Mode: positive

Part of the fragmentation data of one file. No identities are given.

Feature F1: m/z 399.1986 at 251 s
399.1986 100

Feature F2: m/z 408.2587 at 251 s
399.1984 100
377.2165 39
179.1428 38
394.2431 36
215.1639 30
197.1534 30
400.2017 19
161.1323 11
378.2199 8
395.2465 7
180.1462 5
198.1567 4

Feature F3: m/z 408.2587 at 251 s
96.8633 100
179.1441 83
162.9759 71
197.1545 46
161.1323 44
153.1454 34
177.9619 34
300.1689 31
229.1432 30
177.9476 27
215.1642 26
56.0749 23
147.1162 22
62.0156 20
162.9971 19
165.1285 19

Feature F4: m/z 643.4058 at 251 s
89.0604 100
133.0861 76
96.8621 30
177.1126 28
221.1393 22
162.9794 21
634.8973 20
643.4094 19
153.1436 11
102.0683 8
468.9850 8
117.0914 7
337.2455 6
265.1673 6
199.1245 6
243.1525 6
604.9708 5
175.0982 5
338.0064 5
552.0927 5

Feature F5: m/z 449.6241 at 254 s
449.6241 100
449.9585 79

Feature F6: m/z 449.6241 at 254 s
287.0555 100
133.0863 53
177.1126 22
221.1386 16
96.8611 16
288.0594 15
102.0683 11
199.1258 11
299.0571 8
162.9784 6
153.1461 5
329.0665 5

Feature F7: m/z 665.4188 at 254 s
665.4188 100

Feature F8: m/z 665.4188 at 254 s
133.0862 100
177.1123 39
656.9050 36
665.4220 25
221.1386 20
162.9801 14
102.0684 13
199.1260 11
648.3984 10
657.4067 9
131.0706 9
117.0918 8
353.2173 7
243.1521 7
468.9968 7
153.1462 7
265.1672 7
651.9512 7
146.0953 6
309.1922 5
175.0970 5
283.1774 5
651.8590 5
397.2456 5
96.8598 4
546.5237 4
245.2361 4

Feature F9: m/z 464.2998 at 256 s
464.2998 100
464.6341 58

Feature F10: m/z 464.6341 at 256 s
399.1988 100
295.1022 62
296.2007 46
140.0681 37
182.9851 34
394.2435 31
259.0810 22
184.9855 22
321.1808 22
400.2023 21
449.9585 19
287.0549 19
167.0128 18
377.2168 18
449.1078 17
137.1323 17
171.1491 16
330.1394 16
341.1951 15
314.2111 13
137.0596 13
150.0550 13
393.1880 12
125.9863 12
364.2119 12
391.2843 12
343.1628 12
194.1174 12

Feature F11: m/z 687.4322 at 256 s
687.4322 100

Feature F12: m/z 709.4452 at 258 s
709.4452 100

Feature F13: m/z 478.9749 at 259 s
478.9749 100
479.3094 72

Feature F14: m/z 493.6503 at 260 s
493.6503 100
493.9848 72

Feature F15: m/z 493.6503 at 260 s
133.0865 100
177.1127 46
221.1390 33
199.1263 25
102.0685 17
243.1524 10
124.0815 10
162.9702 8
155.0997 7
162.9821 7
265.1655 7
482.3032 7
153.1486 6
131.0708 5
300.1664 5
162.9774 5

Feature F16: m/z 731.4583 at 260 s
731.4583 100

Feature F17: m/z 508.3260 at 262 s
508.3260 100
508.6603 76

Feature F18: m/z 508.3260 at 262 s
133.0864 100
177.1128 41
221.1390 35
162.9789 24
199.1262 20
243.1526 14
124.0814 9
469.0186 6
153.1455 6
265.1661 6
155.0998 6
300.1691 5
311.1867 4

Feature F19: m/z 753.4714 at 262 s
753.4714 100

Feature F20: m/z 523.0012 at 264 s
523.0012 100
523.3355 85

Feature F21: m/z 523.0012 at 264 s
133.0865 100
177.1129 53
221.1394 38
199.1262 22
162.9762 18
243.1529 14
300.1642 10
153.1463 9
155.0995 9
265.1653 7
124.0814 7
468.9990 7
117.0915 5
162.9839 5

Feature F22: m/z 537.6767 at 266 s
537.6767 100
538.0111 84

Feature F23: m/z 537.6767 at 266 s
133.0864 100
177.1132 47
221.1391 35
199.1260 22
162.9743 15
469.0003 10
243.1533 10
526.3298 10
162.9868 10
155.1000 9
153.1423 8
124.0809 8
162.9812 8
265.1658 7
300.1607 6
163.0089 5
117.0919 5

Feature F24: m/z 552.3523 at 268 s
552.3522 100
552.6865 84

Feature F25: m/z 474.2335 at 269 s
474.2336 100

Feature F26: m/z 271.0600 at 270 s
271.0609 100
96.8590 5
162.9773 3
96.8660 2
153.0187 1
50.0792 1
153.1460 1
62.0170 1

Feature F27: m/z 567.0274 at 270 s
567.0274 100
567.3618 83

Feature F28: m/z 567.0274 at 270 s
133.0865 100
177.1129 39
221.1386 38
162.9826 26
153.1493 12
300.1868 12
469.0146 12
265.1678 10
124.0809 10
162.9693 10
199.1258 9
243.1541 9
463.4174 7
163.0070 7
175.0974 7
411.4515 6
162.9506 6
291.2362 6

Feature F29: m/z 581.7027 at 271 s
581.7028 100
582.0372 92

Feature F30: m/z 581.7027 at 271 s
133.0864 100
177.1131 39
221.1393 34
469.0135 28
162.9861 25
162.9722 25
153.1478 15
265.1659 14
163.0066 14

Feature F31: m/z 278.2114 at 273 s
278.2114 100

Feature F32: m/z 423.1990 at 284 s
423.1990 100

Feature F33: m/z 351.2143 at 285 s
351.2143 100

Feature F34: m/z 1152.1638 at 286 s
1152.1774 100
284.1415 4
1146.1732 4
256.1458 4
1142.5111 3
1142.8427 3
1145.8405 3
413.1844 3
1146.4999 3
1143.1698 2
1146.8224 1
1112.1536 1
526.2685 1
316.1320 1
1112.4907 1
1114.1470 1
1114.4805 1
1137.1702 1
414.1891 1
1097.4860 1
285.1441 1
276.1726 1
1137.4972 1
240.1003 1

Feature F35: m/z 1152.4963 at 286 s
1152.5060 100
1146.8372 4
1146.4928 4
1146.1715 3
284.1413 3
1143.1748 3
1143.4940 3
1142.8365 3
413.1836 3
256.1461 2
1147.1654 1
526.2703 1
1097.8167 1
1112.4908 1
414.1899 1
1147.5009 1
1098.4872 1
316.1297 1

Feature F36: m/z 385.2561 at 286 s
385.2575 100
96.8587 4
96.8658 2

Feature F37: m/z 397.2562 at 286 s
397.2572 100
162.9795 7
153.1459 3
300.1659 3
96.8620 2
62.0184 2
388.7198 2
82.0496 1

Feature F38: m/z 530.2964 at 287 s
530.2964 100

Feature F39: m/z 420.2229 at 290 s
420.2230 100

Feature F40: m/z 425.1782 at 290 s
425.1782 100

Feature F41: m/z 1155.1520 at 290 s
1155.1520 100
1154.8182 91
1155.4857 84
1154.4841 49

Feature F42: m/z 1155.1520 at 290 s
1155.1656 100
1149.1619 10
1149.4933 8
1148.8302 6
1145.4998 5
1145.8318 5
1146.1676 4
1149.8257 3
1105.8052 2
245.1298 1
1100.4622 1
1115.7937 1
1106.1401 1
1140.4814 1
1139.8099 1
1106.4733 1
1100.7985 1
374.1725 1
1116.1342 1
1116.4719 1
952.5067 1
1143.1635 1
1140.1909 1
287.1526 1
677.3428 1
1101.1439 1
249.1252 1
953.5139 1

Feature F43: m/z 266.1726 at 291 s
266.1739 100
96.8616 3
194.0099 1

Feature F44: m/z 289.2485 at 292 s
226.1810 100
96.8649 76
96.8579 57
244.1913 16
180.1752 13

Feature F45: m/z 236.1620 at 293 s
236.1624 100
96.8595 12
88.9951 5
50.0043 5

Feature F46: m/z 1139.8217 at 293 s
1139.8328 100
1133.8269 4
1130.1647 4
1130.5017 3
1133.4944 3
245.1294 3
1134.1621 3
374.1724 3
1130.8325 1
1104.4771 1
1085.4713 1
1134.4866 1
1085.1400 1
487.2592 1
1104.8173 1
1105.1501 1
277.1197 1
249.1247 1
1124.8171 1
1124.4990 1

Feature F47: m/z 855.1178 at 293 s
855.1178 100
854.6170 49

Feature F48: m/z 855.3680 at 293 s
855.3680 100
854.8675 96

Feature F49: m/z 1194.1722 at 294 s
1175.8422 100
1187.8507 88
1165.8387 78
1194.1846 73
1176.1752 71
1188.1824 69
1166.1715 51
1188.5139 41
1176.5087 39
1166.5060 35
1169.8323 20
1182.1802 16
1181.8522 16
1170.1688 15
1170.5077 10
1139.8354 9
245.1305 8
1182.5084 8
1175.5582 7
374.1740 6
651.9075 6
469.0139 6
1188.7926 5
833.8214 5
1160.4880 5
1187.5667 4
1160.8246 4

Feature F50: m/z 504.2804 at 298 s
504.2798 100
205.1433 51
140.0681 43
182.9850 34
184.9854 31
167.0127 23
171.1490 18
222.1697 17
261.1094 15
227.1253 14
194.1174 14
186.9808 14
125.9863 13
138.0662 11
233.0780 11
287.0546 11
139.9878 11
158.9611 10
124.0870 9
391.2843 9
141.9584 9
420.2223 9
199.9877 9
423.1985 8
465.1024 8
150.0549 8
203.1793 7
137.0596 7

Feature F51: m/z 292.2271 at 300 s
292.2271 100
